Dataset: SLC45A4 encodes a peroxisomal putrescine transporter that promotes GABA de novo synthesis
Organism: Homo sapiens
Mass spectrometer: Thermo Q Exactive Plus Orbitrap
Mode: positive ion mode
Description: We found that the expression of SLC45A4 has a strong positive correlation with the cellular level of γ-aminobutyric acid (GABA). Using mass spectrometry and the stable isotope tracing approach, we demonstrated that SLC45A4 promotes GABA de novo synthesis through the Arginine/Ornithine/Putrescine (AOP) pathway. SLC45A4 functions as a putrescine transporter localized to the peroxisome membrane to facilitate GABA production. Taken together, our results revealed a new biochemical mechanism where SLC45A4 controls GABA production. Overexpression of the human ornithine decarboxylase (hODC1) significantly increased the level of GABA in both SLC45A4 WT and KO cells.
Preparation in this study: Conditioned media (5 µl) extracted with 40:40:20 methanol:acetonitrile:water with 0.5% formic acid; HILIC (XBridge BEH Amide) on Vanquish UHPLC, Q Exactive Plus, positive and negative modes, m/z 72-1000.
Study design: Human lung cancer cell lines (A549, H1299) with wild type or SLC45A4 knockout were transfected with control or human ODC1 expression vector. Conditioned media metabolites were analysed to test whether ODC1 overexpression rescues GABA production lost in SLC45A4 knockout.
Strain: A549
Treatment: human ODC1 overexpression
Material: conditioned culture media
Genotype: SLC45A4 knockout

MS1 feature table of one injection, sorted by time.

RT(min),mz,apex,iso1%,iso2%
5.26,437.792,3.8e4,-,-
5.27,90.092,9.5e4,-,-
5.27,178.986,6.0e4,-,-
5.27,138.030,5.0e4,-,-
5.28,123.044,7.5e4,-,-
5.28,185.165,7.7e4,-,-
5.28,214.984,5.3e4,-,-
5.29,476.307,1.4e5,22,-
5.29,344.207,5.0e4,-,-
5.29,560.328,3.7e4,-,-
5.29,155.154,3.7e4,-,-
5.30,520.333,1.1e5,-,-
5.30,716.435,6.5e4,-,-
5.30,282.119,5.6e4,-,-
5.30,496.806,4.7e4,-,-
5.30,91.055,4.5e4,-,-
5.30,607.373,4.4e4,-,-
5.30,563.347,4.4e4,-,-
5.31,650.396,1.4e5,60,-
5.31,628.383,1.4e5,75,-
5.31,672.409,1.2e5,65,-
5.31,694.422,9.2e4,-,-
5.31,474.291,8.9e4,-,-
5.31,540.832,8.0e4,-,-
5.31,322.213,7.0e4,-,-
5.31,323.197,5.4e4,-,-
5.31,232.047,5.4e4,-,-
5.31,389.258,5.3e4,-,-
5.31,213.153,4.2e4,-,-
5.31,738.448,4.1e4,-,-
5.31,194.997,5.7e4,-,-
5.31,149.084,4.8e4,-,-
5.31,148.039,3.7e4,-,-
5.32,518.819,5.8e4,-,-
5.32,584.357,1.5e5,59,-
5.32,345.231,7.0e4,-,-
5.32,163.100,7.0e4,-,-
5.32,174.082,3.8e4,-,-
5.33,562.343,1.6e5,53,-
5.33,540.330,1.2e5,-,-
5.33,496.304,8.7e4,-,-
5.33,301.205,7.4e4,-,-
5.33,694.924,6.6e4,-,-
5.33,452.278,5.5e4,-,-
5.33,218.108,4.4e4,-,-
5.33,197.128,3.8e4,-,-
5.34,606.370,1.6e5,56,-
5.34,518.317,1.2e5,-,-
5.34,261.131,1.1e5,-,-
5.34,94.066,5.6e4,-,-
5.34,305.158,4.8e4,-,-
5.34,289.126,3.7e4,-,-
5.35,430.265,5.5e4,-,-
5.35,716.936,4.9e4,-,-
5.35,585.360,3.9e4,-,-
5.35,319.136,3.8e4,-,-
5.36,174.113,8.6e4,-,-
5.36,80.948,4.2e4,-,-
5.37,107.967,1.5e5,-,-
5.37,245.099,9.1e4,-,-
5.39,128.954,1.4e5,-,-
5.41,146.019,4.0e4,-,-
5.41,167.049,1.3e5,-,-
5.41,200.034,1.2e5,-,-
5.41,177.038,6.9e4,-,-
5.41,183.062,5.6e4,-,-
5.41,186.995,4.8e4,-,-
5.42,253.044,9.8e4,-,-
5.42,262.982,8.1e4,-,-
5.42,204.994,5.3e4,-,-
5.42,188.128,4.0e4,-,-
5.42,576.910,3.8e4,-,-
5.42,199.039,1.1e5,-,-
5.42,180.978,1.0e5,-,-
5.42,239.978,4.7e4,-,-
5.42,206.027,4.6e4,-,-
5.43,474.792,3.7e4,-,-
5.44,185.021,7.0e4,-,-
5.44,183.161,4.4e4,-,-
5.45,206.078,9.0e4,-,-
5.45,184.057,5.9e4,-,-
5.46,225.072,1.2e5,-,-
5.46,256.024,4.3e4,-,-
5.46,318.264,4.8e4,-,-
5.46,557.916,3.9e4,-,-
5.46,473.301,3.7e4,-,-
5.47,158.013,7.6e4,-,-
5.48,166.052,1.0e5,-,-
5.48,184.046,9.4e4,-,-
5.48,309.217,6.4e4,-,-
5.48,160.097,5.8e4,-,-
5.48,242.053,4.7e4,-,-
5.48,247.004,4.1e4,-,-
5.48,619.882,4.0e4,-,-
5.48,280.954,5.2e4,-,-
5.48,230.186,5.0e4,-,-
5.48,553.913,4.0e4,-,-
5.48,319.136,3.9e4,-,-
5.49,220.044,4.7e4,-,-
5.49,119.085,4.1e4,-,-
5.51,135.131,4.5e4,-,-
5.51,116.046,4.4e4,-,-
5.51,341.252,4.3e4,-,-
5.52,93.022,4.0e4,-,-
5.52,250.995,5.0e4,-,-
5.52,120.091,4.0e4,-,-
5.53,136.149,7.2e4,-,-
5.53,451.288,4.0e4,-,-
5.54,137.156,1.8e5,-,-
5.54,119.086,3.7e4,-,-
5.54,227.991,4.6e4,-,-
5.55,210.019,5.2e4,-,-
5.55,154.005,3.7e4,-,-
5.56,204.123,1.3e5,-,-
5.56,169.986,7.5e4,-,-
5.56,148.004,4.7e4,-,-
5.56,194.147,4.0e4,-,-
5.56,415.278,3.9e4,-,-
5.57,203.995,4.5e4,-,-
5.57,178.022,3.7e4,-,-
5.57,275.110,8.7e4,-,-
5.57,250.058,3.8e4,-,-
5.58,429.275,3.7e4,-,-
5.59,186.062,1.4e5,-,-
5.60,141.983,6.4e4,-,-
5.61,111.017,4.6e4,-,-
5.61,183.113,4.0e4,-,-
5.61,104.071,1.6e5,-,-
5.62,636.417,4.1e4,-,-
5.63,162.907,1.9e5,-,-
5.63,123.085,1.5e5,-,-
5.63,127.123,6.8e4,-,-
5.63,139.018,4.4e4,-,-
5.63,76.076,4.2e4,-,-
5.63,460.276,4.1e4,-,-
5.63,619.882,3.9e4,-,-
5.64,144.040,1.2e5,-,-
5.64,166.055,4.7e4,-,-
5.64,163.111,6.5e4,-,-
5.64,203.934,6.1e4,-,-
5.64,402.233,6.0e4,-,-
5.64,192.123,4.0e4,-,-
5.64,446.260,3.9e4,-,-
5.64,400.254,3.7e4,-,-
5.65,269.045,6.2e4,-,-
5.65,335.181,5.5e4,-,-
5.65,124.024,5.1e4,-,-
5.65,157.083,3.8e4,-,-
5.65,174.014,9.6e4,-,-
5.65,253.128,5.6e4,-,-
5.65,218.034,5.6e4,-,-
5.66,119.086,4.5e4,-,-
5.67,121.040,5.1e4,-,-
5.67,233.099,4.4e4,-,-
5.67,267.180,3.8e4,-,-
5.68,143.118,6.7e4,-,-
5.68,198.952,5.4e4,-,-
5.68,87.067,3.7e4,-,-
5.68,197.968,1.6e5,-,-
5.68,335.106,1.4e5,-,-
5.68,121.088,1.4e5,-,-
5.68,269.979,4.6e4,-,-
5.69,178.881,1.2e5,-,-
5.69,189.988,9.5e4,-,-
5.69,123.941,5.1e4,-,-
5.69,200.237,3.9e4,-,-
5.71,144.928,1.3e5,-,-
5.71,149.957,1.0e5,-,-
5.72,121.102,1.5e5,-,-
5.72,278.955,6.5e4,-,-
5.72,227.944,6.4e4,-,-
5.72,118.075,5.2e4,-,-
5.72,119.086,3.7e4,-,-
5.73,301.116,4.7e4,-,-
5.73,205.962,1.6e5,-,-
5.73,144.048,1.5e5,-,-
5.73,597.912,9.6e4,-,-
5.73,401.175,8.5e4,-,-
5.74,315.084,1.8e5,-,-
5.74,267.108,1.7e5,-,-
5.74,635.856,1.6e5,-,-
5.74,291.084,1.4e5,-,-
5.74,139.915,1.3e5,-,-
5.74,365.157,1.2e5,-,-
5.74,614.939,1.2e5,23,-
5.74,289.141,9.9e4,-,-
5.74,277.084,9.3e4,-,-
5.74,202.969,8.5e4,-,-
5.74,214.926,7.9e4,-,-
5.74,255.063,7.9e4,-,-
5.74,409.184,7.6e4,-,-
5.74,176.009,7.1e4,-,-
5.74,243.918,6.0e4,-,-
5.74,593.846,5.7e4,-,-
5.74,122.965,5.7e4,-,-
5.74,409.271,5.2e4,-,-
5.74,141.102,4.7e4,-,-
5.74,213.064,3.8e4,-,-
5.74,347.183,3.8e4,-,-
5.75,217.047,1.9e5,-,-
